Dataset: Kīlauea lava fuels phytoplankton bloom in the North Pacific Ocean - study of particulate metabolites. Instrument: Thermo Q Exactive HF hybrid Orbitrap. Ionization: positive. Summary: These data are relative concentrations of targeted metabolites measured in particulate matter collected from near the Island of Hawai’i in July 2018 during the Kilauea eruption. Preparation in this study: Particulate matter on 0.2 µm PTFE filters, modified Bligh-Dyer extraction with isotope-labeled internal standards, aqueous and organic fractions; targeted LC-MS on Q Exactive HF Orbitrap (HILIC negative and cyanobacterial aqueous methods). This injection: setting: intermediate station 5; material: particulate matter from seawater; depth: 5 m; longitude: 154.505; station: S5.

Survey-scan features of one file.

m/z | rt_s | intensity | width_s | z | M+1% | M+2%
182.0329 | 41 | 5.9e6 | 2 | 1 | 5 | 44
110.0090 | 41 | 4.1e6 | 15 | 1 | 11 | 13
290.7877 | 41 | 4.1e6 | 2 | 1 | 13 | -
234.8262 | 41 | 4.0e6 | 2 | - | - | -
410.6992 | 41 | 3.6e6 | 2 | 1 | 12 | 56
408.7021 | 41 | 3.6e6 | 2 | - | - | -
606.5699 | 41 | 3.5e6 | 2 | - | - | -
546.6141 | 41 | 3.2e6 | 2 | - | - | -
526.6168 | 41 | 3.0e6 | 2 | 1 | 13 | 72
468.6580 | 41 | 3.0e6 | 2 | - | - | -
348.7464 | 41 | 2.8e6 | 2 | - | - | -
232.8292 | 41 | 2.7e6 | 2 | 1 | 11 | -
608.5669 | 41 | 2.7e6 | 2 | - | - | -
117.9907 | 41 | 2.5e6 | 2 | - | - | -
466.6610 | 41 | 2.4e6 | 2 | - | - | -
354.7376 | 41 | 2.3e6 | 2 | - | - | -
604.5728 | 41 | 2.3e6 | 2 | - | - | -
169.0458 | 41 | 2.2e6 | 9 | - | - | -
388.7118 | 41 | 2.2e6 | 2 | - | - | -
236.8234 | 41 | 2.2e6 | 2 | - | - | -
174.8706 | 41 | 2.1e6 | 2 | - | - | -
664.5283 | 41 | 2.1e6 | 2 | - | - | -
524.6197 | 41 | 2.0e6 | 2 | - | - | -
296.7790 | 41 | 2.0e6 | 2 | - | - | -
470.6551 | 41 | 1.9e6 | 2 | - | - | -
275.8528 | 41 | 1.8e6 | 2 | - | - | -
176.8677 | 41 | 1.8e6 | 2 | - | - | -
666.5252 | 41 | 1.7e6 | 2 | - | - | -
584.5754 | 41 | 1.6e6 | 2 | - | - | -
406.7051 | 41 | 1.6e6 | 2 | - | - | -
552.6052 | 41 | 1.5e6 | 2 | - | - | -
586.5724 | 41 | 1.5e6 | 2 | - | - | -
136.0011 | 41 | 1.4e6 | 2 | - | - | -
308.7625 | 41 | 1.4e6 | 2 | - | - | -
700.4925 | 41 | 1.4e6 | 1 | - | - | -
702.4896 | 41 | 1.4e6 | 1 | - | - | -
200.9621 | 41 | 1.3e6 | 2 | - | - | -
250.8038 | 41 | 1.3e6 | 2 | - | - | -
273.8556 | 41 | 1.3e6 | 2 | - | - | -
157.9385 | 41 | 1.3e6 | 2 | - | - | -
644.5311 | 41 | 1.2e6 | 1 | - | - | -
175.9491 | 41 | 1.2e6 | 2 | - | - | -
530.6108 | 41 | 1.2e6 | 2 | - | - | -
662.5309 | 41 | 1.2e6 | 2 | - | - | -
582.5783 | 41 | 1.1e6 | 1 | - | - | -
668.5222 | 41 | 1.1e6 | 1 | - | - | -
464.6639 | 41 | 1.1e6 | 1 | - | - | -
642.5342 | 41 | 1.1e6 | 1 | - | - | -
277.8499 | 41 | 1.1e6 | 2 | - | - | -
564.5861 | 41 | 1.1e6 | 2 | - | - | -
722.4869 | 41 | 1.1e6 | 1 | - | - | -
248.8067 | 41 | 1.0e6 | 2 | - | - | -
378.7291 | 41 | 1.0e6 | 2 | - | - | -
704.4866 | 41 | 1.0e6 | 1 | - | - | -
724.4838 | 41 | 9.8e5 | 1 | - | - | -
588.5695 | 41 | 9.6e5 | 1 | - | - | -
484.6349 | 41 | 9.5e5 | 1 | - | - | -
194.8783 | 41 | 9.5e5 | 2 | - | - | -
192.8812 | 41 | 9.4e5 | 2 | - | - | -
306.7656 | 41 | 9.3e5 | 2 | - | - | -
391.7184 | 41 | 9.2e5 | 1 | - | - | -
142.0073 | 41 | 9.2e5 | 2 | - | - | -
252.8368 | 41 | 9.1e5 | 2 | - | - | -
426.6766 | 41 | 8.9e5 | 2 | - | - | -
177.9461 | 41 | 8.9e5 | 2 | - | - | -
256.8206 | 42 | 3.0e7 | 2 | - | - | -
254.8236 | 42 | 2.4e7 | 2 | - | - | -
314.7792 | 42 | 1.7e7 | 2 | - | - | -
258.8178 | 42 | 1.5e7 | 2 | - | - | -
196.8651 | 42 | 1.4e7 | 2 | - | - | -
198.8621 | 42 | 1.3e7 | 2 | - | - | -
372.7380 | 42 | 1.3e7 | 2 | - | - | -
138.9065 | 42 | 1.3e7 | 2 | - | - | -
316.7764 | 42 | 1.1e7 | 2 | - | - | -
312.7822 | 42 | 1.1e7 | 2 | - | - | -
374.7350 | 42 | 1.0e7 | 2 | - | - | -
430.6967 | 42 | 1.0e7 | 2 | - | - | -
432.6937 | 42 | 9.9e6 | 2 | - | - | -
140.9035 | 42 | 8.6e6 | 2 | - | - | -
370.7409 | 42 | 6.7e6 | 2 | - | - | -
490.6525 | 42 | 6.5e6 | 2 | - | - | -
96.9222 | 42 | 6.5e6 | 2 | - | - | -
488.6554 | 42 | 5.7e6 | 2 | - | - | -
434.6908 | 42 | 5.1e6 | 2 | - | - | -
153.0328 | 42 | 4.8e6 | 12 | - | - | -
428.6996 | 42 | 4.7e6 | 2 | - | - | -
376.7320 | 42 | 4.4e6 | 2 | - | - | -
200.8591 | 42 | 4.3e6 | 2 | - | - | -
548.6112 | 42 | 4.3e6 | 2 | - | - | -
492.6495 | 42 | 4.0e6 | 2 | - | - | -
318.7734 | 42 | 3.6e6 | 2 | - | - | -
272.7946 | 42 | 3.2e6 | 2 | - | - | -
550.6083 | 42 | 3.2e6 | 2 | - | - | -
260.8148 | 42 | 3.0e6 | 2 | - | - | -
270.7975 | 42 | 2.3e6 | 2 | - | - | -
486.6583 | 42 | 2.3e6 | 2 | - | - | -
98.9193 | 42 | 2.1e6 | 2 | - | - | -
330.7532 | 42 | 2.0e6 | 2 | - | - | -
390.7089 | 42 | 1.8e6 | 2 | - | - | -
446.6707 | 42 | 1.8e6 | 2 | - | - | -
448.6678 | 42 | 1.7e6 | 2 | - | - | -
217.8942 | 42 | 1.7e6 | 2 | - | - | -
782.4425 | 42 | 1.7e6 | 2 | - | - | -
152.0385 | 42 | 1.6e6 | 13 | - | - | -
274.7917 | 42 | 1.6e6 | 2 | - | - | -
594.6042 | 42 | 1.5e6 | 2 | - | - | -
215.8971 | 42 | 1.5e6 | 2 | - | - | -
610.5638 | 42 | 1.5e6 | 2 | - | - | -
780.4455 | 42 | 1.5e6 | 2 | - | - | -
436.6879 | 42 | 1.5e6 | 2 | - | - | -
494.6466 | 42 | 1.4e6 | 2 | - | - | -
142.9006 | 42 | 1.3e6 | 2 | - | - | -
506.6272 | 42 | 1.3e6 | 2 | - | - | -
332.7503 | 42 | 1.3e6 | 2 | - | - | -
544.6170 | 42 | 1.3e6 | 2 | - | - | -
784.4391 | 42 | 1.3e6 | 2 | - | - | -
146.0299 | 42 | 1.3e6 | 18 | - | - | -
386.7147 | 42 | 1.3e6 | 2 | - | - | -
328.7562 | 42 | 1.1e6 | 2 | - | - | -
504.6300 | 42 | 1.1e6 | 2 | - | - | -
592.6070 | 42 | 1.0e6 | 2 | - | - | -
652.5627 | 42 | 1.0e6 | 2 | - | - | -
392.7060 | 42 | 9.9e5 | 2 | - | - | -
214.8360 | 42 | 9.7e5 | 2 | - | - | -
212.8389 | 42 | 9.5e5 | 2 | - | - | -
654.5599 | 42 | 9.3e5 | 2 | - | - | -
450.6649 | 42 | 9.2e5 | 2 | - | - | -
508.6243 | 42 | 9.1e5 | 1 | - | - | -
302.8136 | 42 | 4.9e6 | 3 | 1 | 8 | 51
442.7225 | 42 | 4.9e6 | 2 | - | - | -
360.7722 | 42 | 4.7e6 | 3 | 1 | 10 | 62
498.6841 | 42 | 4.3e6 | 2 | - | - | -
500.6812 | 42 | 3.9e6 | 2 | - | - | -
300.8165 | 42 | 3.2e6 | 3 | 1 | 14 | -
558.6399 | 42 | 3.2e6 | 2 | - | - | -
418.7309 | 42 | 3.1e6 | 3 | - | - | -
556.6429 | 42 | 2.9e6 | 2 | - | - | -
420.7280 | 42 | 2.8e6 | 3 | - | - | -
242.8580 | 42 | 2.8e6 | 3 | - | - | -
444.7196 | 42 | 2.4e6 | 2 | - | - | -
478.6868 | 42 | 2.4e6 | 2 | - | - | -
358.7752 | 42 | 2.4e6 | 3 | - | - | -
616.5985 | 42 | 2.2e6 | 2 | - | - | -
476.6897 | 42 | 2.2e6 | 3 | - | - | -
560.6369 | 42 | 2.0e6 | 2 | - | - | -
502.6782 | 42 | 2.0e6 | 2 | - | - | -
496.6871 | 42 | 2.0e6 | 2 | - | - | -
536.6455 | 42 | 1.9e6 | 3 | - | - | -
534.6485 | 42 | 1.8e6 | 3 | - | - | -
614.6015 | 42 | 1.7e6 | 2 | - | - | -
618.5956 | 42 | 1.6e6 | 2 | - | - | -
416.7338 | 42 | 1.5e6 | 3 | - | - | -
480.6838 | 42 | 1.5e6 | 2 | - | - | -
538.6427 | 42 | 1.4e6 | 2 | - | - | -
126.8954 | 42 | 1.4e6 | 2 | - | - | -
674.5569 | 42 | 1.3e6 | 2 | - | - | -
422.7251 | 42 | 1.3e6 | 3 | - | - | -
554.6457 | 42 | 1.2e6 | 2 | - | - | -
124.8975 | 42 | 1.2e6 | 2 | - | - | -
596.6012 | 42 | 1.2e6 | 2 | - | - | -
456.6995 | 42 | 1.1e6 | 2 | - | - | -
562.6341 | 42 | 1.1e6 | 2 | - | - | -
364.7665 | 42 | 1.1e6 | 3 | - | - | -
167.9673 | 42 | 1.0e6 | 4 | - | - | -
732.5157 | 42 | 1.0e6 | 2 | - | - | -
676.5540 | 42 | 1.0e6 | 2 | - | - | -
474.6926 | 42 | 1.0e6 | 3 | - | - | -
672.5600 | 42 | 1.0e6 | 2 | - | - | -
400.7378 | 42 | 9.9e5 | 2 | - | - | -
792.4706 | 42 | 9.7e5 | 1 | - | - | -
712.5183 | 42 | 8.9e5 | 2 | - | - | -
206.8939 | 42 | 1.9e7 | 2 | - | - | -
208.8909 | 42 | 1.3e7 | 2 | - | - | -
264.8524 | 42 | 1.2e7 | 2 | - | - | -
266.8494 | 42 | 1.2e7 | 2 | - | - | -
382.7667 | 42 | 9.8e6 | 2 | - | - | -
324.8081 | 42 | 9.7e6 | 2 | - | - | -
322.8111 | 42 | 7.4e6 | 2 | - | - | -
440.7255 | 42 | 6.6e6 | 2 | - | - | -
384.7637 | 42 | 6.1e6 | 2 | - | - | -
380.7697 | 42 | 5.9e6 | 2 | - | - | -
326.8051 | 42 | 4.7e6 | 2 | - | - | -
268.8465 | 42 | 3.9e6 | 2 | - | - | -
438.7284 | 42 | 3.4e6 | 2 | - | - | -
244.8551 | 42 | 3.0e6 | 3 | - | - | -
428.7598 | 42 | 2.9e6 | 2 | - | - | -
370.8011 | 42 | 2.8e6 | 2 | - | - | -
566.6716 | 42 | 2.4e6 | 2 | - | - | -
210.8879 | 42 | 1.9e6 | 2 | - | - | -
386.7608 | 42 | 1.9e6 | 2 | - | - | -
430.7570 | 42 | 1.8e6 | 3 | - | - | -
486.7184 | 42 | 1.8e6 | 2 | - | - | -
222.8678 | 42 | 1.7e6 | 2 | - | - | -
488.7156 | 42 | 1.7e6 | 2 | - | - | -
624.6303 | 42 | 1.5e6 | 2 | - | - | -
626.6274 | 42 | 1.5e6 | 2 | - | - | -
426.7628 | 42 | 1.5e6 | 2 | - | - | -
398.7407 | 42 | 1.4e6 | 2 | - | - | -
570.6657 | 42 | 1.3e6 | 2 | - | - | -
184.8994 | 42 | 1.3e6 | 4 | - | - | -
